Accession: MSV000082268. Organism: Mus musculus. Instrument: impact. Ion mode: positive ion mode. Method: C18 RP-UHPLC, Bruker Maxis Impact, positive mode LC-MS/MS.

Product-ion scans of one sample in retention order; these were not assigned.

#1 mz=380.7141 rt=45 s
m/z (Th): 100.0748, 102.0558, 110.0688, 129.0690, 129.1021, 130.0887, 136.0612, 145.0980, 147.1134, 148.0589, 155.0809, 162.0769, 173.0894, 188.0571, 192.0512, 201.0847, 206.0666, 234.0627, 240.1386, 252.0724, 253.0722, 329.1440
rel_int: 3, 4, 2, 3, 5, 4, 14, 4, 3, 3, 3, 25, 3, 15, 14, 5, 7, 10, 2, 100, 3, 2

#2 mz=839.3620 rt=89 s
m/z (Th): 217.0828, 244.0923, 328.1136, 346.1253, 373.1371, 391.1471, 415.1468, 433.1570, 502.1779, 520.1898, 555.2443, 571.1987, 589.2119, 590.2113, 607.2195, 608.2246, 684.2842, 702.2956, 703.2979, 720.3041, 721.3079, 839.3632
rel_int: 32, 19, 22, 43, 41, 42, 28, 30, 34, 67, 19, 35, 84, 25, 65, 25, 31, 97, 36, 59, 22, 100

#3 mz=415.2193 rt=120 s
m/z (Th): 70.0653, 136.0777, 141.1017, 187.1064, 188.1075, 201.1221, 202.1273
rel_int: 13, 4, 6, 100, 8, 46, 5

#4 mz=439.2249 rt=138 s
m/z (Th): 70.0663, 72.0820, 110.0714, 143.1170, 156.0743, 162.1028, 171.1122, 199.1085, 215.1389, 216.1401, 221.1025, 227.1035, 239.1125, 249.0990, 267.1091, 334.1873, 354.1710, 354.6713, 356.1442, 378.1407, 396.1527, 424.1483
rel_int: 19, 14, 100, 45, 13, 13, 20, 39, 81, 12, 27, 44, 12, 12, 38, 14, 41, 18, 35, 23, 28, 23

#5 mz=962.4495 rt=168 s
m/z (Th): 230.1134, 329.1826, 346.1249, 377.1457, 391.1450, 433.1569, 502.1772, 520.1884, 521.1906, 597.2521, 605.2758, 615.2621, 619.2561, 633.2729, 634.2742, 696.3191, 704.3436, 714.3306, 732.3399, 733.3434, 734.3475, 962.4496
rel_int: 56, 22, 10, 6, 6, 6, 16, 51, 12, 7, 14, 21, 13, 67, 23, 9, 13, 16, 100, 38, 10, 16

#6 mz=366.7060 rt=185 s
m/z (Th): 70.0663, 86.0969, 102.0554, 110.0703, 112.0861, 115.0885, 120.0798, 130.0506, 136.0745, 144.0773, 148.0588, 156.0694, 183.1489, 185.1042, 207.1131, 211.1431, 253.1653, 254.1685, 259.1403, 270.1923, 271.1953, 332.1712
rel_int: 10, 16, 4, 10, 9, 6, 34, 11, 7, 5, 8, 4, 4, 17, 5, 12, 100, 16, 4, 38, 4, 5

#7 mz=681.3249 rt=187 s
m/z (Th): 70.0664, 86.0968, 133.0601, 173.0912, 173.1285, 201.0875, 213.0865, 217.0824, 230.1133, 231.1163, 244.0945, 259.0922, 270.1080, 288.1196, 288.1541, 329.1825, 346.1259, 383.1920, 401.2047, 433.1573, 520.1860, 633.2697
rel_int: 4, 3, 5, 5, 5, 8, 13, 3, 100, 13, 3, 3, 8, 11, 3, 4, 4, 4, 2, 4, 5, 3

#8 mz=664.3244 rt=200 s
m/z (Th): 129.1023, 136.0747, 166.0867, 173.1279, 174.1316, 201.1228, 217.0804, 226.1543, 227.1575, 237.1234, 245.0775, 277.1186, 316.1501, 328.1138, 346.1253, 355.1971, 423.2237, 445.1939, 491.1787, 520.2769, 521.2782, 619.3437
rel_int: 21, 5, 5, 100, 9, 21, 5, 32, 6, 4, 14, 7, 11, 14, 17, 17, 9, 5, 7, 51, 15, 8

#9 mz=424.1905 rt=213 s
m/z (Th): 70.0657, 96.0802, 120.0802, 124.0745, 125.0780, 138.0913, 179.0939, 180.1017, 181.1051, 183.1528, 299.1057, 303.1691, 304.1749
rel_int: 1, 2, 3, 14, 1, 1, 1, 100, 10, 1, 2, 13, 2

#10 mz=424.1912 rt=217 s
m/z (Th): 120.0794, 124.0761, 129.1008, 130.0624, 159.1114, 162.0912, 163.0497, 179.0925, 180.1016, 181.1032, 199.1071, 201.1254, 209.0566, 244.1068, 251.1489, 262.1207, 284.1230, 303.1706, 372.2228, 400.2250
rel_int: 6, 20, 5, 4, 4, 4, 4, 3, 100, 8, 4, 3, 4, 5, 4, 16, 4, 8, 3, 4

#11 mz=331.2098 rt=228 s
m/z (Th): 152.0724, 227.1189, 240.0898, 255.1152, 256.1154, 278.2498, 329.1934, 331.2078
rel_int: 5, 7, 7, 30, 5, 5, 9, 100

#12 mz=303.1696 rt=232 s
m/z (Th): 120.0828, 124.0742, 138.0932, 165.0168, 180.1012, 181.1028, 198.0810, 227.0574, 229.0655, 229.1277, 241.0923
rel_int: 11, 25, 14, 6, 100, 11, 9, 5, 5, 7, 7

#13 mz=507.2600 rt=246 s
m/z (Th): 124.0769, 144.0799, 166.0855, 171.0916, 173.1349, 180.1026, 181.1067, 203.0823, 217.0950, 235.1241, 259.1889, 283.1411, 303.1703, 308.1512, 309.1581, 343.1642, 344.1761, 365.1544, 382.1731, 383.1766, 384.2736, 505.2321
rel_int: 13, 35, 17, 32, 7, 100, 9, 30, 13, 19, 6, 6, 28, 24, 9, 7, 7, 7, 35, 13, 13, 8

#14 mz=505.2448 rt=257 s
m/z (Th): 86.0983, 107.0835, 120.0819, 130.0673, 154.0660, 159.0927, 161.1316, 171.0925, 177.0182, 180.1013, 203.0798, 215.0795, 234.1189, 235.1250, 271.0600, 307.1436, 308.1488, 309.1582, 319.1447, 337.1721, 382.1789, 391.1166
rel_int: 7, 5, 7, 5, 9, 6, 5, 25, 8, 18, 10, 5, 5, 8, 9, 100, 31, 24, 9, 5, 18, 5

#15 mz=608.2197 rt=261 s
m/z (Th): 86.0979, 95.0855, 120.0807, 126.0200, 151.0747, 159.0907, 169.0851, 180.1009, 181.0894, 182.0581, 187.1521, 197.0807, 198.0823, 199.0890, 219.1749, 277.0348, 278.0429, 303.1700, 317.1484, 344.1857, 605.2585, 605.3376
rel_int: 2, 2, 2, 3, 2, 2, 1, 11, 2, 2, 2, 100, 10, 2, 3, 10, 2, 6, 2, 3, 1, 1

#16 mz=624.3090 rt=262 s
m/z (Th): 331.9531, 393.9711, 413.9776, 415.9713, 455.9871, 475.9919, 477.9888, 540.0056, 541.0076, 558.0156, 622.0281
rel_int: 1, 2, 1, 1, 2, 2, 4, 11, 1, 4, 100

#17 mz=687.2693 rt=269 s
m/z (Th): 180.1009, 181.1046, 299.1397, 300.1440, 303.1710, 304.1761, 315.1257, 397.1064, 398.1105, 399.1020, 464.2160, 465.2179, 562.1829
rel_int: 51, 6, 34, 7, 45, 9, 4, 100, 23, 6, 9, 3, 11

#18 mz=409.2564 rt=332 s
m/z (Th): 159.1133, 189.1273, 337.2528, 355.2629, 409.2560
rel_int: 5, 4, 6, 5, 100

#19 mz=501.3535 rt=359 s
m/z (Th): 135.1154, 179.0334, 357.2780, 415.2760, 431.2473, 434.2820, 499.3368, 501.3546
rel_int: 6, 5, 9, 9, 10, 7, 20, 100

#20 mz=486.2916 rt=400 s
m/z (Th): 85.1026, 95.0873, 98.9851, 109.1013, 155.0099, 173.0197, 239.2367, 247.0584, 257.2470, 313.2740, 314.2772, 315.2802, 419.1794, 420.2059, 437.1899, 483.3450, 484.3434
rel_int: 1, 2, 6, 2, 11, 6, 2, 1, 3, 100, 21, 3, 5, 2, 5, 4, 1

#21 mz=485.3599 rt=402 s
m/z (Th): 98.9846, 109.1051, 155.0104, 173.0193, 189.1319, 313.2740, 314.2758, 327.1880, 341.2906, 383.1574, 401.1682, 419.1778, 420.1827, 437.1960, 483.3374, 485.3596
rel_int: 2, 1, 2, 1, 2, 20, 4, 1, 1, 1, 3, 6, 1, 2, 1, 100

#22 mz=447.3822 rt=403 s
m/z (Th): 109.1026, 121.1034, 135.1151, 147.0713, 147.1164, 149.0955, 150.0984, 174.1351, 175.1127, 189.1257, 203.1460, 301.2173, 345.1991, 401.1647, 419.1815, 445.2878
rel_int: 9, 4, 8, 4, 4, 100, 18, 4, 10, 25, 7, 4, 7, 5, 11, 5

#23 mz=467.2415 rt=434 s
m/z (Th): 119.0843, 149.0960, 151.0767, 155.0121, 165.0902, 175.1096, 189.1271, 294.3159, 295.3194, 303.1844, 312.3261, 313.3313, 357.2343, 359.2093, 392.2924, 393.2961, 448.3206, 467.2402
rel_int: 2, 14, 2, 5, 2, 2, 2, 100, 26, 9, 24, 6, 2, 3, 5, 3, 5, 16

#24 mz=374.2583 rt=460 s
m/z (Th): 81.0709, 95.0853, 107.0870, 109.1006, 121.1014, 123.1172, 131.0013, 133.1019, 135.1167, 149.0122, 167.0220, 175.1505, 197.1173, 206.1241, 223.0476, 263.2360, 319.1949, 337.2045, 338.2086, 339.2079, 355.2155, 356.2183
rel_int: 6, 9, 3, 3, 4, 3, 21, 4, 3, 28, 15, 5, 5, 7, 4, 5, 25, 100, 17, 3, 16, 4

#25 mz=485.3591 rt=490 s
m/z (Th): 95.0836, 187.0356, 188.0393, 205.0469, 321.2769, 322.2800, 337.2000, 453.3655, 454.3440, 483.3783, 485.3607
rel_int: 2, 59, 8, 3, 46, 10, 2, 5, 2, 27, 100

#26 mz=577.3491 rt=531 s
m/z (Th): 279.2292, 375.3303, 389.3470, 390.3444, 391.3499, 557.4565, 577.3536
rel_int: 6, 5, 5, 4, 4, 5, 100

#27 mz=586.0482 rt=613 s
m/z (Th): 393.9702, 413.9790, 455.9901, 475.9933, 494.0070, 558.0135, 559.0199, 586.0477
rel_int: 5, 5, 9, 13, 5, 100, 11, 37

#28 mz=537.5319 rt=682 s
m/z (Th): 115.9664, 281.2952, 282.2792, 283.2834, 285.8133, 299.3068, 300.3094, 318.7913, 325.8099, 336.8019, 343.8123, 354.8122, 363.7932, 364.7877, 381.8014, 408.7846, 415.8067, 426.7939, 444.8070, 453.7835, 471.7972, 489.8035
rel_int: 2, 14, 100, 24, 5, 15, 6, 13, 3, 19, 3, 4, 7, 3, 17, 5, 2, 13, 5, 3, 7, 4
